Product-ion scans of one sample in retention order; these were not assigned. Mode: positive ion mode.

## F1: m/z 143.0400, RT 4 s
pk 60.9867 4
pk 78.9970 7
pk 84.9597 41
pk 97.0075 21
pk 102.0130 11
pk 102.9701 6
pk 120.0235 100

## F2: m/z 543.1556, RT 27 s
pk 63.9656 2
pk 130.1451 3
pk 159.0276 100
pk 164.9992 3
pk 174.0383 5
pk 229.1757 3
pk 247.0387 3
pk 253.8915 3
pk 275.0744 16
pk 291.0692 13
pk 295.3500 3
pk 457.5587 3
pk 471.9852 3
pk 517.7746 3

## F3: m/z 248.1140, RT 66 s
pk 52.8765 3
pk 84.1316 4
pk 106.5709 4
pk 130.8036 4
pk 131.8056 4
pk 158.2673 4
pk 192.5808 4
pk 230.1033 16
pk 243.2072 5
pk 248.1140 100

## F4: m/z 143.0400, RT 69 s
pk 60.9580 2
pk 60.9868 3
pk 78.9971 7
pk 84.9597 43
pk 97.0075 21
pk 98.0599 9
pk 102.0127 9
pk 102.9702 7
pk 120.0234 100
pk 121.0268 2
pk 143.0393 2

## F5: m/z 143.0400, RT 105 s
pk 60.9580 2
pk 60.9868 4
pk 78.9971 6
pk 84.9597 47
pk 97.0076 27
pk 102.0129 12
pk 102.9702 9
pk 120.0235 100

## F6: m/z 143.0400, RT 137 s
pk 60.9581 3
pk 60.9868 3
pk 72.0811 5
pk 78.9972 7
pk 84.9597 26
pk 86.0965 2
pk 97.0076 22
pk 102.0130 10
pk 102.9701 4
pk 120.0235 100

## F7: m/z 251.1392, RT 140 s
pk 120.0806 100

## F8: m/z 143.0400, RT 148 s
pk 60.9580 3
pk 60.9869 3
pk 78.9971 6
pk 84.9597 26
pk 86.0964 3
pk 97.0075 24
pk 102.0129 10
pk 102.9703 4
pk 103.0540 3
pk 120.0235 100
pk 128.0620 3

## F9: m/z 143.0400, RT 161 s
pk 60.9580 4
pk 60.9869 3
pk 78.9971 8
pk 84.9597 25
pk 86.0965 2
pk 97.0076 27
pk 102.0129 10
pk 102.9702 4
pk 120.0235 100

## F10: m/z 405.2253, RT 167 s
pk 70.0656 6
pk 86.0964 11
pk 165.2021 5
pk 253.9452 6
pk 257.2675 5
pk 307.3362 5
pk 350.2299 5
pk 355.3860 5
pk 387.2143 9
pk 405.2253 100

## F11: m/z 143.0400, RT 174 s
pk 60.9581 4
pk 60.9869 2
pk 78.9972 8
pk 84.9598 19
pk 97.0076 23
pk 102.0130 10
pk 102.9703 3
pk 120.0235 100
pk 124.0757 4
pk 128.0621 2

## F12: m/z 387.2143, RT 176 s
pk 51.0315 4
pk 70.0655 6
pk 84.0808 10
pk 86.0966 24
pk 387.2164 100

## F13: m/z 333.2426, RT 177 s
pk 81.0700 8
pk 84.0808 9
pk 107.0854 10
pk 121.1014 9
pk 136.0755 7
pk 145.1013 9
pk 147.1166 7
pk 161.1329 7
pk 180.9668 6
pk 249.2550 6
pk 297.8164 7
pk 315.2310 7
pk 333.2428 100

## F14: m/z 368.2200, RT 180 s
pk 88.0450 21
pk 259.1981 26
pk 265.9626 27
pk 267.1690 38
pk 300.6784 24
pk 306.8762 22
pk 309.1148 24
pk 313.2047 45
pk 324.1889 100

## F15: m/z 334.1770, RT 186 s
pk 135.1160 4
pk 274.1545 63
pk 316.1659 68
pk 324.0266 5
pk 334.1746 100

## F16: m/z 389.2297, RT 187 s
pk 65.0088 6
pk 70.0655 10
pk 74.0321 6
pk 78.0456 6
pk 86.0966 10
pk 113.0757 6
pk 197.0168 7
pk 371.2198 9
pk 389.2322 100

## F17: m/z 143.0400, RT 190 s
pk 60.9582 5
pk 60.9869 3
pk 78.9973 7
pk 84.9598 21
pk 97.0075 27
pk 102.0130 10
pk 102.9702 4
pk 120.0235 100
pk 128.0621 3

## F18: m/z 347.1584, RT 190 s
pk 148.0739 5
pk 174.8330 4
pk 204.0630 39
pk 246.2698 4
pk 280.9114 4
pk 293.1893 4
pk 347.1577 100

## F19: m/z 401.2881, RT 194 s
pk 54.0654 6
pk 70.0655 8
pk 165.0181 8
pk 401.2886 100

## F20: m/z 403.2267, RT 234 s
pk 145.1014 4
pk 235.2851 3
pk 331.2082 100
pk 332.2140 11
pk 339.2269 3
pk 357.3637 3
pk 367.2266 5
pk 403.2293 100

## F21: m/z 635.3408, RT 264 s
pk 62.0179 2
pk 122.9743 2
pk 148.0733 14
pk 158.8577 2
pk 202.0835 41
pk 204.0630 15
pk 206.0785 20
pk 327.1667 12
pk 331.1623 100
pk 332.1660 10
pk 343.2982 2
pk 393.3691 2

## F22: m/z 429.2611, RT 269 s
pk 54.0185 5
pk 69.0704 7
pk 81.0702 13
pk 95.0856 7
pk 123.1169 7
pk 131.0851 6
pk 133.1013 7
pk 135.1168 11
pk 145.1019 6
pk 157.1023 6
pk 159.1168 8
pk 171.1160 7
pk 197.1340 8
pk 199.1482 7
pk 213.1640 7
pk 337.2531 7
pk 387.2155 12
pk 429.2574 100

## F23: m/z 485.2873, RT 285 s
pk 131.1252 2
pk 171.0777 2
pk 399.3243 2
pk 467.2761 29
pk 485.2838 100

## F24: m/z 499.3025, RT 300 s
pk 71.1046 1
pk 96.9781 2
pk 306.3622 2
pk 481.2919 29
pk 499.2951 100

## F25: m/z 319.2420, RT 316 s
pk 93.0701 9
pk 95.0857 6
pk 107.0859 10
pk 109.1018 6
pk 119.0851 5
pk 123.1167 6
pk 157.1013 6
pk 159.1172 20
pk 198.9046 5
pk 209.1324 20
pk 223.1491 12
pk 263.1805 10
pk 277.1971 6
pk 319.2440 100

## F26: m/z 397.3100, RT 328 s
pk 81.0701 20
pk 93.0698 15
pk 95.0857 29
pk 105.0699 18
pk 107.0853 23
pk 109.1013 21
pk 119.0853 17
pk 121.1011 26
pk 135.1166 9
pk 145.1012 18
pk 147.1169 22
pk 159.1168 34
pk 161.1327 23
pk 173.1328 19
pk 175.1483 15
pk 213.1645 14
pk 255.2103 16
pk 397.3075 100

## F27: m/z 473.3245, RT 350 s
pk 80.9480 24
pk 109.1019 4
pk 227.1061 4
pk 473.3222 100

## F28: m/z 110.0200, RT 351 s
pk 67.0546 10
pk 72.9372 4
pk 77.9989 14
pk 81.0699 4
pk 86.0064 2
pk 87.0041 100
pk 96.0093 9

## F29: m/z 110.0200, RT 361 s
pk 67.0546 7
pk 72.9374 2
pk 77.9989 14
pk 81.0700 2
pk 86.0063 3
pk 87.0041 100
pk 88.0043 2
pk 90.9478 2
pk 96.0092 7

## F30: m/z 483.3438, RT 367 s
pk 75.9539 2
pk 82.9003 2
pk 139.9913 3
pk 154.1202 2
pk 179.9918 2
pk 198.1384 3
pk 202.1724 3
pk 217.1331 3
pk 226.0756 3
pk 255.2865 3
pk 461.6863 3
pk 483.3448 100

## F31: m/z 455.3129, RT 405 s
pk 53.0167 2
pk 70.0656 5
pk 188.2027 3
pk 415.2535 6
pk 432.2283 5
pk 433.2653 28
pk 450.2354 4
pk 451.2735 17
pk 455.3120 100

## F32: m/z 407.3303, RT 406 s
pk 81.0701 16
pk 95.0856 28
pk 107.0857 16
pk 109.1013 12
pk 119.0856 21
pk 121.1010 16
pk 123.1171 6
pk 133.1013 14
pk 147.1170 16
pk 159.1169 14
pk 161.1328 8
pk 175.1479 13
pk 187.1482 13
pk 199.1472 13
pk 201.1636 30
pk 203.1801 8
pk 215.1796 16
pk 407.3273 100

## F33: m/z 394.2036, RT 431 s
pk 57.0706 5
pk 69.0702 2
pk 83.0855 3
pk 123.0439 100
pk 124.0476 5
pk 149.0601 4
pk 150.1875 3
pk 163.0751 4
pk 276.0131 3
pk 353.1790 13
pk 371.1863 25
pk 375.2883 29
pk 376.2936 18

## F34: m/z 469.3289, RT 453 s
pk 52.0500 6
pk 62.0292 5
pk 239.9848 7
pk 369.2757 42
pk 469.3292 100

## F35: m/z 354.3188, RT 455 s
pk 61.0109 48
pk 62.9904 8
pk 67.0549 10
pk 75.0266 39
pk 77.0058 39
pk 79.0211 52
pk 93.0367 62
pk 95.0159 100
pk 99.0629 8
pk 117.0729 70
pk 127.0954 7
pk 131.0887 58
pk 166.9505 6
pk 313.2921 15
pk 331.3043 12

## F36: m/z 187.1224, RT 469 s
pk 88.0215 11
pk 118.9632 2
pk 122.9641 9
pk 145.1010 3
pk 187.1227 100

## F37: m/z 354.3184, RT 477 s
pk 61.0108 34
pk 71.0858 22
pk 75.0262 27
pk 77.0055 22
pk 79.0211 47
pk 81.0004 6
pk 91.0574 5
pk 93.0368 43
pk 95.0158 100
pk 97.1004 6
pk 107.0520 19
pk 113.0772 5
pk 117.0728 53
pk 131.0884 53
pk 135.0835 9
pk 147.0838 8
pk 313.2915 25
pk 331.3030 30

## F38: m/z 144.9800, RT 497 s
pk 62.9294 20
pk 103.9554 13
pk 121.9660 100
pk 144.9820 4

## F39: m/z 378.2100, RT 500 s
pk 72.9373 3
pk 185.0690 2
pk 200.0762 2
pk 211.9800 2
pk 242.1724 2
pk 331.1353 5
pk 333.1501 12
pk 335.1663 45
pk 336.1710 4
pk 337.1398 4
pk 337.1812 100
pk 338.1851 11
pk 353.1776 3
pk 355.1927 50
pk 356.1961 4

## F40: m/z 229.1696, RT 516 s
pk 228.1745 11
pk 228.2316 4
pk 229.1432 8
pk 229.1697 100

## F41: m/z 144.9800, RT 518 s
pk 62.9294 21
pk 103.9555 13
pk 121.9660 100
pk 144.9820 4

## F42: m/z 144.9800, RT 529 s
pk 62.9294 19
pk 103.9555 13
pk 121.9660 100
pk 144.9820 4

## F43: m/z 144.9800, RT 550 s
pk 62.9294 22
pk 103.9555 12
pk 121.9661 100
pk 144.9820 4

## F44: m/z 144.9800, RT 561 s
pk 62.9294 23
pk 103.9555 13
pk 121.9660 100
pk 144.9821 4

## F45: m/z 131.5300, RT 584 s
pk 59.9302 3
pk 88.0042 100
pk 89.0022 29
pk 91.0540 8
pk 97.0094 50
pk 98.0073 9
pk 115.9640 20
pk 116.9722 7

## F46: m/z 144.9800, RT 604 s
pk 62.9294 19
pk 103.9555 11
pk 121.9660 100
pk 144.9819 4

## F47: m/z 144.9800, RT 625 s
pk 62.9294 15
pk 103.9555 14
pk 121.9660 100
pk 144.9821 4

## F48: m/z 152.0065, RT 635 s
pk 51.9017 3
pk 62.0617 3
pk 88.0042 100
pk 89.0020 8
pk 90.0771 4
pk 97.0092 31
pk 98.0072 7
pk 99.9466 4
pk 100.0141 5
pk 101.0888 4
pk 111.0202 10
pk 115.9642 16
pk 124.0878 6
pk 133.9752 7

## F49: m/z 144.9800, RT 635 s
pk 62.9294 21
pk 103.9555 15
pk 121.9661 100
pk 144.9821 5

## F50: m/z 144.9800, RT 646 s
pk 62.9295 20
pk 103.9555 14
pk 121.9661 100
pk 144.9818 4

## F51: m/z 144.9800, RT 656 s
pk 62.9294 22
pk 103.9555 13
pk 121.9661 100
pk 144.9824 3

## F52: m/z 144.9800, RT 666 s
pk 62.9294 18
pk 103.9555 13
pk 121.9661 100
pk 144.9820 4

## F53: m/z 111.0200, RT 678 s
pk 69.0450 35
pk 70.0652 100
pk 82.0879 23
pk 83.0601 31

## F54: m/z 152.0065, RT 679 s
pk 55.0158 5
pk 68.0500 7
pk 87.9770 34
pk 88.0042 100
pk 97.0095 54
pk 110.0717 11
pk 111.0203 7
pk 115.9638 12
pk 131.0391 7
pk 138.9798 10
pk 144.1631 6

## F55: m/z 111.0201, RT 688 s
pk 70.0655 86
pk 88.0041 100
pk 93.0706 56

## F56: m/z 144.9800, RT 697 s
pk 62.9294 21
pk 103.9554 14
pk 121.9660 100
pk 144.9821 4

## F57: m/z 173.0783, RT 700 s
pk 70.0869 2
pk 173.0783 100

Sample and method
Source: Rattus
Acquired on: Q Exactive
Preparation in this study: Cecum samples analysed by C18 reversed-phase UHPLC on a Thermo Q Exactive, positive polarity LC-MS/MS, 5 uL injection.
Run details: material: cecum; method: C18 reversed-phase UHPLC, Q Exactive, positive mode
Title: SEED - Rat Cecum
